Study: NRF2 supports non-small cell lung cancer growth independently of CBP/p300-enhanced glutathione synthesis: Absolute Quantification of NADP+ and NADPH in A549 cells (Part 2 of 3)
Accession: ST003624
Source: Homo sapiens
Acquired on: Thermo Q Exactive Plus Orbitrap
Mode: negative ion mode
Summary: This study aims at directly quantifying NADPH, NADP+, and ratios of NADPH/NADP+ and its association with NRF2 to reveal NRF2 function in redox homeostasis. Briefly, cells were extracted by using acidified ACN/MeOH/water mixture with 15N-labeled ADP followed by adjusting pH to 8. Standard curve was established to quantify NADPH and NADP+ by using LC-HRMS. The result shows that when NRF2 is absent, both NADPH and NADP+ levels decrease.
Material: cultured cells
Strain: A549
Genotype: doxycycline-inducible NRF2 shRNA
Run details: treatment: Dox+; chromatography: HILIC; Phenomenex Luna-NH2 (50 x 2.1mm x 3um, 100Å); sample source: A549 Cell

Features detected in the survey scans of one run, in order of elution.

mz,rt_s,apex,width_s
624.969,26,1.4e5,2
418.250,26,1.3e5,2
636.352,26,1.0e5,3
358.995,26,1.4e6,12
650.981,26,6.6e5,4
709.022,26,6.2e5,3
142.026,26,2.5e5,4
600.971,26,2.0e5,5
225.062,26,1.9e5,2
353.089,26,1.8e5,4
371.053,26,1.8e5,2
524.006,26,1.2e5,4
614.987,27,8.3e5,14
166.994,27,6.5e5,9
365.032,27,2.8e5,4
314.969,27,2.5e5,7
222.999,27,2.2e5,2
256.167,27,2.0e5,4
628.478,27,1.7e5,2
609.488,27,1.6e5,2
547.021,27,1.6e5,2
888.993,27,1.6e5,2
860.996,27,1.5e5,2
791.025,27,1.5e5,1
183.014,27,1.3e5,5
510.315,27,1.2e5,2
464.960,27,1.2e5,5
808.970,27,1.2e5,2
401.266,27,2.4e5,4
639.957,27,2.0e5,2
646.982,27,1.8e5,2
385.002,27,1.5e5,4
228.151,27,1.5e5,5
97.027,27,1.1e5,2
504.973,27,1.1e5,1
538.966,27,1.0e5,2
141.010,27,1.6e6,4
440.998,27,1.4e6,15
523.001,27,1.1e6,15
246.981,27,1.0e6,8
717.046,27,4.0e5,2
579.966,27,3.2e5,2
657.499,27,2.2e5,2
784.976,27,2.0e5,2
518.968,27,1.6e5,5
769.011,27,1.5e5,2
337.236,27,1.4e5,2
304.990,27,1.3e5,2
141.006,27,9.0e5,4
396.972,27,7.6e5,15
532.984,27,6.4e5,8
257.047,27,4.1e5,5
126.996,27,2.5e5,4
682.974,27,1.7e5,5
450.981,28,6.5e5,7
470.216,28,2.8e5,4
173.108,28,1.5e5,2
432.264,28,1.2e5,2
272.089,28,1.2e5,2
495.300,28,1.2e5,4
253.075,28,1.4e5,3
297.135,28,4.7e5,3
187.107,28,1.9e5,3
277.123,28,1.9e5,4
225.125,28,1.7e5,2
136.937,28,1.6e5,2
565.340,28,1.4e5,4
233.155,28,1.3e5,3
222.135,28,1.2e5,2
436.965,28,1.2e5,1
172.096,29,3.3e5,2
357.156,29,3.2e5,4
172.081,29,3.0e5,2
176.929,29,1.6e5,2
301.168,29,1.4e5,2
227.042,29,1.4e5,4
708.652,29,1.2e5,3
398.988,29,9.4e4,2
296.083,29,1.2e6,2
207.070,29,9.0e5,6
248.997,29,8.5e5,8
436.283,29,4.7e5,2
107.037,29,4.5e5,2
235.182,29,2.8e5,3
254.091,29,2.3e5,2
239.033,29,2.3e5,2
524.279,29,2.3e5,2
189.008,29,1.9e5,2
181.054,29,1.4e5,1
105.046,29,1.2e5,2
328.985,29,1.7e6,16
331.000,29,1.1e6,9
342.088,29,5.1e5,2
368.977,29,4.5e5,6
241.075,29,3.6e5,3
500.280,29,3.6e5,2
478.294,29,3.4e5,2
213.056,29,3.0e5,2
268.182,29,2.9e5,6
253.093,29,2.1e5,4
598.955,29,2.0e5,5
480.310,29,1.9e5,2
565.969,29,1.6e5,2
256.237,29,1.6e5,3
339.089,29,1.1e5,2
519.296,29,1.1e5,2
414.007,29,9.8e4,2
270.102,29,9.5e4,2
182.013,30,6.3e5,15
113.023,30,5.2e5,4
125.043,30,3.3e5,9
577.007,30,3.2e5,3
277.028,30,2.6e5,4
586.975,31,4.3e5,5
680.959,31,4.1e5,6
268.104,31,3.3e5,5
587.982,31,2.9e5,3
388.156,31,5.2e5,2
112.052,31,4.3e5,4
364.123,31,4.0e5,5
165.077,31,3.4e5,4
265.017,31,1.4e5,3
428.023,31,1.5e6,9
141.028,31,1.2e6,12
413.003,31,1.2e6,15
272.013,31,1.2e6,11
495.008,31,1.1e6,14
478.975,31,1.1e6,14
141.033,31,9.7e5,3
61.227,31,9.2e5,1
485.025,31,6.7e5,7
594.992,31,5.7e5,6
553.989,31,5.2e5,4
762.961,31,4.7e5,12
82.003,31,4.3e5,10
122.023,31,4.2e5,12
710.481,31,3.9e5,8
609.489,31,3.8e5,4
142.996,31,2.6e5,7
512.988,31,2.6e5,5
319.039,31,2.4e5,1
822.979,31,2.4e5,2
63.891,31,2.1e5,2
82.115,31,1.6e5,2
359.031,31,1.4e5,2
354.016,31,1.2e6,10
687.008,31,4.2e5,3
73.003,31,1.7e5,2
642.981,32,1.5e6,9
806.988,32,9.5e5,9
649.032,32,7.4e5,6
635.993,32,4.7e5,3
620.968,32,4.2e5,4
526.986,32,4.1e5,2
731.294,32,3.6e5,1
447.037,32,2.9e5,2
628.478,32,2.1e5,3
780.001,32,1.8e6,8
553.013,32,1.4e6,9
533.992,32,1.3e6,8
493.995,32,1.2e6,9
616.498,32,1.2e6,8
724.985,32,1.1e6,9
668.979,32,1.1e6,8
709.980,32,1.0e6,3
731.994,32,1.0e6,3
761.013,32,9.8e5,8
567.028,32,8.7e5,9
696.990,32,7.0e5,5
731.035,32,6.6e5,8
844.965,32,6.6e5,8
567.987,32,6.4e5,3
741.006,32,5.8e5,8
665.347,32,5.7e5,2
628.023,32,5.6e5,10
649.290,32,5.4e5,2
720.514,32,5.3e5,2
70.339,32,5.0e5,2
784.031,32,4.7e5,6
471.009,32,4.0e5,8
129.006,32,3.9e5,15
784.977,32,3.3e5,5
403.021,32,3.2e5,3
289.050,32,3.1e5,5
702.973,32,3.0e5,3
73.003,32,2.8e5,7
88.564,32,2.1e5,2
690.991,32,8.1e5,9
264.016,32,7.0e5,15
604.517,32,6.8e5,5
597.008,32,6.7e5,2
563.014,32,6.3e5,6
673.029,32,5.7e5,3
144.025,32,4.1e5,12
347.020,32,3.8e5,6
63.891,32,3.3e5,3
371.053,32,3.1e5,5
577.551,32,2.6e5,6
860.997,32,2.6e5,3
739.503,33,9.7e5,7
288.008,33,9.4e5,9
744.014,33,7.6e5,7
751.483,33,4.8e5,7
785.517,33,4.1e5,6
674.540,33,3.0e5,4
61.339,33,1.8e5,4
151.062,33,1.8e6,5
620.024,33,1.6e6,8
560.979,33,1.4e6,14
702.027,33,1.2e6,8
608.989,33,1.1e6,4
698.500,33,1.1e6,7
791.983,33,7.2e5,9
715.541,33,7.1e5,7
728.024,33,6.4e5,2
326.111,33,5.7e5,4
117.260,33,5.6e5,8
101.025,33,5.5e5,4
155.033,33,5.1e5,12
790.537,33,4.2e5,8
781.005,33,3.9e5,6
137.761,33,3.5e5,8
710.026,33,3.3e5,8
72.073,33,1.8e5,4
809.525,33,1.2e6,7
780.505,33,1.1e6,5
472.038,33,1.0e6,8
862.004,33,9.9e5,6
76.258,33,9.9e5,9
786.113,33,9.2e5,4
838.546,33,9.0e5,4
850.525,33,8.3e5,6
153.017,33,7.7e5,5
749.033,33,7.3e5,4
636.044,33,6.8e5,5
323.096,33,5.9e5,5
791.026,33,5.8e5,7
832.985,33,5.8e5,8
325.184,33,5.8e5,2
659.002,33,5.3e5,8
646.020,33,4.8e5,4
623.111,33,3.9e5,4
71.018,33,3.7e5,6
483.046,33,3.7e5,3
839.045,33,3.5e5,5
724.011,33,3.0e5,7
126.997,33,2.9e5,2
529.273,33,2.6e5,2
211.009,33,2.5e5,7
206.005,34,8.0e5,9
539.023,34,6.4e5,9
79.451,34,6.0e5,4
85.030,34,5.1e5,5
650.492,34,4.3e5,8
211.082,34,2.6e5,4
97.026,34,1.9e5,3
71.014,34,1.7e6,4
365.268,34,9.7e5,2
447.271,34,5.2e5,2
867.018,34,3.6e5,5
534.015,34,3.5e5,5
733.537,34,2.3e5,2
68.783,34,2.2e5,6
78.128,34,1.8e5,3
850.025,34,1.6e6,6
740.004,34,1.5e6,8
704.110,34,1.5e6,3
768.524,34,1.4e6,7
709.022,34,1.2e6,8
797.543,34,1.1e6,5
436.020,34,1.0e6,10
575.497,34,9.1e5,8
799.048,34,8.8e5,6
802.017,34,8.0e5,8
865.030,34,7.9e5,8
831.036,34,7.5e5,5
311.169,34,6.2e5,2
881.052,34,5.0e5,5
891.528,34,4.8e5,6
662.011,34,4.6e5,6
757.042,34,4.2e5,4
643.985,34,3.5e5,5
416.090,34,3.0e5,3
638.512,34,2.8e5,3
95.014,34,2.5e5,2
64.808,34,2.3e5,8
783.026,34,1.8e6,8
61.227,34,1.8e6,7
604.016,34,1.8e6,4
575.997,34,1.7e6,9
686.520,34,1.6e6,7
657.499,34,1.4e6,5
720.012,34,1.2e6,7
756.543,34,1.2e6,5
79.452,34,1.1e6,3
645.519,34,1.0e6,6
281.249,34,9.7e5,2
891.026,34,9.2e5,5
223.035,34,9.0e5,11
457.019,34,8.7e5,9
96.759,34,8.0e5,9
843.017,34,7.9e5,7
674.037,34,7.6e5,4
785.016,34,6.7e5,6
888.991,34,6.5e5,5
621.026,34,5.7e5,6
872.037,34,5.6e5,7
370.011,34,4.9e5,6
718.048,34,4.9e5,5
897.504,34,4.8e5,9
699.001,34,4.6e5,7
691.190,34,3.7e5,8
831.539,34,3.3e5,5
62.187,34,2.6e5,7
319.039,34,2.3e5,3
312.166,34,2.3e5,2
305.038,35,1.7e6,8
387.047,35,1.7e6,8
822.008,35,1.6e6,8
223.030,35,1.4e6,14
419.240,35,1.0e6,2
679.010,35,1.0e6,6
161.046,35,8.8e5,5
750.981,35,7.7e5,8
605.004,35,7.2e5,14
375.015,35,6.9e5,9
403.083,35,6.3e5,6
526.087,35,6.3e5,5
241.093,35,4.6e5,6
305.057,35,3.5e5,5
465.018,35,3.4e5,11
88.564,35,2.4e5,2
787.116,35,2.3e5,3
85.595,35,1.9e5,6
310.151,35,1.4e6,4
261.059,35,1.2e6,5
89.025,35,1.1e6,6
638.009,35,9.8e5,5
444.085,35,9.7e5,5
501.242,35,9.1e5,2
790.035,35,7.8e5,7
772.994,35,6.7e5,8
879.547,35,6.1e5,5
583.246,35,6.0e5,2
884.018,35,5.3e5,6
429.025,35,4.7e5,13
743.976,35,3.7e5,4
749.534,35,3.5e5,6
843.520,35,3.4e5,4
873.030,35,2.9e5,4
63.891,35,2.7e5,4
692.531,35,1.7e5,2
727.523,35,1.6e6,6
546.020,35,5.6e5,10
854.997,35,4.1e5,7
226.028,35,3.0e5,9
702.973,35,2.4e5,2
82.115,35,1.9e5,2
212.065,36,1.3e6,5
821.505,36,5.4e5,6
540.079,36,4.8e5,3
119.035,36,4.3e5,6
71.018,36,3.4e5,7
401.042,36,1.8e5,2
116.072,36,1.7e6,4
458.076,36,8.4e5,3
411.991,36,8.1e5,12
826.017,36,6.5e5,4
708.031,36,5.2e5,7
141.042,36,5.1e5,4
526.985,36,4.8e5,3
577.008,36,2.7e5,5
860.996,36,2.2e5,4
87.009,36,1.8e5,4
128.005,36,1.3e6,23
294.120,36,4.2e5,3
296.136,36,3.2e5,3
649.990,37,9.8e5,9
362.081,37,8.6e5,5
280.078,37,8.5e5,5
531.155,37,6.8e5,2
813.997,37,6.3e5,4
294.069,37,6.3e5,5
391.208,37,5.7e5,2
862.506,37,5.4e5,7
222.062,37,4.9e5,5
518.023,37,4.9e5,11
802.517,37,4.7e5,8
744.514,37,3.2e5,3
873.985,37,3.2e5,2
223.041,37,2.5e5,4
309.205,37,1.6e6,2
65.015,37,1.5e6,4
635.994,37,6.5e5,3
592.030,37,5.3e5,9
197.063,37,5.3e5,4
608.091,37,5.1e5,4
473.211,37,4.5e5,3
609.489,37,3.4e5,2
568.980,37,3.3e5,5
